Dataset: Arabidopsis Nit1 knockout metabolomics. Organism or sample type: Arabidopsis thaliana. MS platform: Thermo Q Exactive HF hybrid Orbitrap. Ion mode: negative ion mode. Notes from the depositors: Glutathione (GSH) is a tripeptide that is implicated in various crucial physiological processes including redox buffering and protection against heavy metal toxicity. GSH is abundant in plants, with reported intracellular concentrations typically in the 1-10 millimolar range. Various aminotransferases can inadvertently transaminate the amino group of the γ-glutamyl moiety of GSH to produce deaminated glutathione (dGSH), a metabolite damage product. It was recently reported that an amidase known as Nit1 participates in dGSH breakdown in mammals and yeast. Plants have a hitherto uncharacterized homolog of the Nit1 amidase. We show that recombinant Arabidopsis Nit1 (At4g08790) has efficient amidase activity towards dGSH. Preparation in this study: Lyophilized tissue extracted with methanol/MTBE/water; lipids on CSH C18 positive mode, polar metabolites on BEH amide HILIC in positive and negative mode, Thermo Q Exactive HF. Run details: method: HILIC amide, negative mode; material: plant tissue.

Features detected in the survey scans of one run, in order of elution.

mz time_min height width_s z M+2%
274.955 0.85 2.4e5 2 - -
168.019 0.85 3.5e5 2 1 -
165.040 0.88 8.7e5 2 1 2
115.920 0.88 6.9e5 14 - -
119.946 0.88 5.0e5 2 - -
146.938 0.88 3.4e5 11 1 -
250.936 0.88 2.2e5 2 - -
239.060 0.89 8.7e5 3 - -
313.079 0.89 5.7e5 2 - -
146.965 0.89 8.8e5 10 - -
160.841 0.89 8.2e5 5 - -
162.939 0.89 2.5e5 12 - -
119.946 0.90 5.2e5 12 - -
116.927 0.91 6.7e5 3 - -
199.024 0.91 2.4e5 2 - -
65.013 0.92 9.9e5 2 1 -
272.005 0.92 6.2e5 3 1 -
233.155 0.92 3.7e5 2 - -
458.103 0.93 4.7e5 2 1 -
473.283 0.93 2.5e5 2 1 -
119.024 0.93 2.0e5 9 - -
144.056 0.94 5.0e5 2 - -
156.056 0.94 2.9e5 2 - -
147.030 0.94 2.8e5 2 - -
115.029 0.94 2.7e5 2 - -
117.045 0.94 2.3e5 5 - -
130.040 0.94 2.3e6 2 1 -
100.932 0.94 2.2e6 8 - -
116.024 0.94 1.2e6 2 1 -
118.040 0.94 1.0e6 2 1 -
142.040 0.94 4.7e5 2 - -
140.024 0.94 4.0e5 2 - -
164.046 0.95 1.9e6 2 1 -
239.060 0.95 1.2e6 2 - -
130.997 0.95 4.5e5 3 - -
223.028 0.95 3.0e5 2 - -
225.967 0.95 2.1e5 2 - -
205.839 0.95 2.1e5 2 - -
121.040 0.96 2.2e6 2 1 -
155.061 0.96 6.3e5 2 1 -
134.864 0.96 4.7e5 13 - -
133.013 0.96 3.2e5 15 - -
314.130 0.96 2.7e5 2 1 -
100.932 0.97 2.4e6 4 - -
255.822 0.97 1.1e6 11 - -
257.819 0.97 1.0e6 13 - -
160.841 0.97 8.3e5 8 1 100
231.931 0.97 7.7e5 14 - -
116.927 0.97 7.2e5 7 - -
112.984 0.97 7.1e5 6 - -
132.867 0.97 6.9e5 5 - -
191.019 0.97 5.8e5 26 - -
226.996 0.97 5.2e5 4 1 32
259.816 0.97 3.5e5 13 - -
128.958 0.97 3.2e5 11 - -
134.894 0.97 3.0e5 9 - -
92.927 0.97 2.9e5 13 - -
101.933 0.97 2.5e5 13 - -
89.023 0.97 2.3e5 10 - -
187.941 0.97 2.3e5 13 - -
252.124 0.98 4.7e5 2 - -
126.904 0.98 4.3e5 2 - -
339.200 0.98 3.6e5 3 1 -
393.278 0.98 3.4e5 2 - -
164.835 0.98 2.7e5 13 - -
183.102 0.98 2.6e5 2 - -
169.040 0.98 1.6e6 2 1 -
132.056 0.98 3.4e5 2 - -
66.008 0.99 1.9e6 2 - -
159.055 0.99 3.2e5 2 - -
163.907 0.99 2.6e5 2 - -
362.097 0.99 2.5e5 2 - -
223.097 0.99 2.1e5 2 - -
152.028 1.00 2.2e6 2 - -
185.017 1.00 6.9e5 2 1 -
321.211 1.00 6.3e5 2 - -
120.056 1.00 4.8e5 2 - -
115.003 1.00 3.2e5 2 - -
159.067 1.00 2.3e5 2 - -
217.061 1.00 2.1e5 2 - -
68.013 1.01 2.8e6 1 - -
134.035 1.01 9.6e5 3 1 -
211.097 1.01 9.0e5 2 1 -
239.092 1.01 8.5e5 2 1 -
267.124 1.01 4.5e5 2 1 -
307.195 1.01 3.2e5 2 - -
161.046 1.01 2.3e5 2 - -
195.102 1.02 9.9e5 2 1 -
151.112 1.02 8.1e5 2 1 -
65.013 1.02 4.8e5 3 - -
325.184 1.02 4.5e5 5 - -
148.051 1.02 4.5e5 3 1 -
146.035 1.02 2.7e5 2 - -
89.023 1.02 2.2e5 3 - -
181.050 1.02 3.2e6 2 1 2
337.206 1.02 5.2e5 2 - -
135.019 1.02 3.6e5 2 - -
226.108 1.02 3.1e5 2 - -
268.943 1.02 3.1e5 2 - -
131.001 1.02 2.8e5 2 - -
82.029 1.02 2.1e5 4 - -
91.002 1.03 1.7e6 17 - -
138.019 1.03 6.1e5 2 - -
279.164 1.03 2.9e5 2 - -
95.024 1.04 2.4e6 2 1 -
122.035 1.04 2.3e6 1 - -
184.051 1.04 2.1e6 2 1 -
109.040 1.04 2.0e6 3 1 -
106.040 1.04 1.4e6 2 1 -
206.996 1.04 5.3e5 2 - -
108.019 1.04 4.2e5 2 - -
157.040 1.04 3.6e5 2 - -
155.873 1.04 3.0e5 2 - -
69.008 1.04 2.9e5 2 - -
120.019 1.04 2.5e5 3 - -
81.008 1.04 2.2e5 2 - -
264.830 1.05 1.5e6 1 - -
84.985 1.05 1.5e6 2 - -
428.092 1.05 1.3e6 2 1 -
309.174 1.05 1.2e6 2 1 40
98.024 1.05 1.0e6 2 1 -
221.045 1.05 7.4e5 2 - -
350.126 1.05 2.4e5 2 - -
92.024 1.05 6.5e5 3 - -
346.112 1.05 2.3e5 1 - -
366.100 1.05 2.2e5 2 1 -
362.087 1.05 2.2e5 1 - -
199.881 1.06 3.2e6 4 - -
178.880 1.06 2.5e6 6 1 39
121.028 1.06 1.8e6 2 - -
224.093 1.06 7.0e5 2 1 -
285.841 1.06 4.5e5 3 - -
201.876 1.06 2.6e5 3 - -
213.004 1.06 2.2e5 2 - -
158.924 1.07 1.1e6 2 - -
158.900 1.07 6.2e5 3 1 -
200.881 1.07 3.9e5 3 - -
155.906 1.07 3.4e5 3 1 -
227.865 1.07 2.8e5 3 - -
138.940 1.08 1.3e6 3 - -
154.914 1.08 4.4e5 3 - -
142.952 1.08 3.4e5 3 - -
465.305 1.08 3.2e5 2 - -
393.077 1.08 2.1e5 2 - -
162.982 1.09 4.3e5 2 - -
169.013 1.09 3.8e5 2 - -
118.991 1.09 3.4e5 2 - -
264.830 1.09 1.4e6 2 - -
191.049 1.09 9.5e5 2 - -
440.066 1.09 9.4e5 2 1 -
231.051 1.09 6.5e5 2 1 -
266.827 1.09 5.9e5 2 - -
184.051 1.09 5.2e5 2 1 -
353.201 1.09 4.2e5 2 1 -
147.048 1.09 3.5e5 2 - -
126.904 1.09 2.1e5 4 - -
61.987 1.10 3.0e6 2 - -
206.854 1.10 9.5e5 5 - -
208.851 1.10 3.1e5 5 - -
339.265 1.11 1.9e6 2 1 4
107.024 1.11 1.4e6 2 1 7
241.823 1.11 5.7e5 2 - -
243.820 1.11 3.7e5 2 - -
402.261 1.11 3.4e5 2 1 -
129.018 1.11 3.3e5 7 - -
375.242 1.11 2.4e5 2 - -
301.835 1.11 2.2e5 2 - -
411.057 1.12 8.5e5 2 1 -
183.848 1.12 6.3e5 3 - -
185.845 1.12 4.3e5 4 - -
278.829 1.12 4.0e5 2 - -
218.817 1.12 3.6e5 3 - -
220.814 1.12 3.4e5 3 - -
152.017 1.12 2.7e5 2 - -
280.825 1.12 2.5e5 2 - -
176.874 1.12 2.4e5 4 - -
100.932 1.13 2.0e6 4 - -
98.024 1.13 1.3e6 2 1 -
116.927 1.13 5.3e5 6 - -
119.946 1.13 3.0e5 4 - -
73.028 1.13 2.7e5 4 - -
164.011 1.13 2.7e5 2 - -
211.061 1.13 2.2e5 2 - -
255.822 1.13 4.5e5 3 - -
112.984 1.13 4.4e5 4 - -
257.819 1.13 4.4e5 3 - -
106.040 1.13 4.4e5 2 - -
120.056 1.13 3.2e5 2 - -
397.227 1.13 2.7e5 2 - -
187.860 1.13 2.7e5 3 - -
226.996 1.13 2.6e5 3 - -
112.986 1.14 1.1e6 2 - -
311.169 1.14 8.0e5 2 - -
92.024 1.14 2.8e5 2 - -
108.044 1.14 2.2e5 2 - -
146.996 1.15 6.8e5 2 - -
112.987 1.15 6.5e5 2 - -
241.012 1.15 3.4e5 3 - -
174.015 1.15 2.5e5 1 - -
89.023 1.16 9.5e5 2 - -
